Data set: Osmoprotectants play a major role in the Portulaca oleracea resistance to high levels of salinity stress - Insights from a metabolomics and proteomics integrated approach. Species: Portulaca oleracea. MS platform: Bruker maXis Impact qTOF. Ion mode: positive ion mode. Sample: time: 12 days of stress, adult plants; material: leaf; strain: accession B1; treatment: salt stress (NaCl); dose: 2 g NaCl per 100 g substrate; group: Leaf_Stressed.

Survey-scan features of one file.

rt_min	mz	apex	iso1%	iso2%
0.10	804.8	3.0e4	16	8
0.10	907.3	1.1e4	15	-
0.10	941.3	1.0e4	16	-
0.10	952.1	9.2e3	-	-
0.10	805.3	9.1e3	-	-
0.10	997.5	8.9e3	-	-
0.10	975.3	8.7e3	18	-
0.10	929.5	7.5e3	-	-
0.10	771.4	7.3e3	-	-
0.10	242.9	6.3e3	-	-
0.10	997.8	5.5e3	29	-
0.10	737.4	5.5e3	-	-
0.10	703.4	3.1e3	-	-
0.10	906.8	5.8e4	14	6
0.10	872.8	3.0e4	17	9
0.10	940.8	2.6e4	18	9
0.10	736.9	2.1e4	14	11
0.10	873.3	9.4e3	15	-
0.10	884.2	5.0e3	-	-
0.10	952.5	4.7e3	35	-
0.10	975.1	4.2e3	37	-
0.11	157.1	2.7e4	-	-
0.11	929.8	3.8e3	-	-
0.11	271.0	3.6e3	-	-
0.11	81.0	1.4e4	-	-
0.14	224.1	6.8e3	-	-
0.17	121.1	5.6e3	-	-
0.29	118.1	6.3e3	-	-
0.70	142.0	3.5e3	-	-
0.72	185.1	1.4e4	-	-
0.73	190.1	4.0e3	-	-
0.74	83.0	3.1e3	-	-
0.74	241.0	2.4e4	-	-
0.75	299.0	7.2e3	-	-
0.75	159.0	3.5e3	-	-
0.75	186.1	1.6e4	-	-
0.76	259.0	1.0e5	-	-
0.76	99.0	1.6e4	-	-
0.76	98.0	5.7e3	-	-
0.76	173.1	3.5e3	-	-
0.76	544.9	3.3e3	53	-
0.76	146.0	6.2e4	-	-
0.76	165.1	4.4e4	18	16
0.76	108.6	8.8e3	-	-
0.76	89.5	7.9e3	-	-
0.76	268.9	7.5e3	-	-
0.76	97.0	6.5e3	-	-
0.76	515.9	5.0e3	-	-
0.76	101.0	4.1e3	-	-
0.76	555.9	3.4e3	-	-
0.76	270.9	3.2e3	-	-
0.76	555.4	3.1e3	-	-
0.76	707.9	3.0e3	-	-
0.76	375.0	2.9e3	-	-
0.77	261.0	9.6e4	-	-
0.77	185.1	9.0e4	20	-
0.77	79.5	9.0e4	-	-
0.77	88.0	8.7e4	9	-
0.77	99.6	4.8e4	-	-
0.77	260.0	3.5e4	-	-
0.77	219.0	3.3e4	-	-
0.77	640.9	2.2e4	66	-
0.77	638.9	1.7e4	-	-
0.77	80.5	1.7e4	-	-
0.77	639.9	1.7e4	-	-
0.77	168.1	1.6e4	-	-
0.77	100.1	1.4e4	-	-
0.77	131.0	1.1e4	-	-
0.77	441.0	1.1e4	-	-
0.77	244.0	1.0e4	-	-
0.77	642.9	1.0e4	53	26
0.77	100.0	9.6e3	-	-
0.77	221.0	9.5e3	17	-
0.77	202.0	9.2e3	-	-
0.77	410.9	8.8e3	-	-
0.77	524.9	8.7e3	-	-
0.77	428.9	8.4e3	-	-
0.77	289.0	7.3e3	23	-
0.77	525.9	6.0e3	-	-
0.77	583.9	5.5e3	60	-
0.77	429.9	5.4e3	-	-
0.77	288.0	5.3e3	26	-
0.77	516.9	5.2e3	51	-
0.77	582.9	5.0e3	-	-
0.77	302.1	4.7e3	-	-
0.77	584.4	3.7e3	-	-
0.77	102.6	3.4e3	-	-
0.77	75.5	3.4e3	-	-
0.77	119.0	3.4e3	-	-
0.77	247.0	3.3e3	-	-
0.77	84.0	3.3e3	-	-
0.77	317.0	3.1e3	-	-
0.77	542.9	3.0e3	-	-
0.77	528.9	2.9e3	-	-
0.77	127.0	3.1e5	15	27
0.77	147.1	1.6e5	17	14
0.77	187.1	1.5e5	22	14
0.77	147.0	5.2e4	-	-
0.77	205.1	4.1e4	21	-
0.77	97.0	3.8e4	-	-
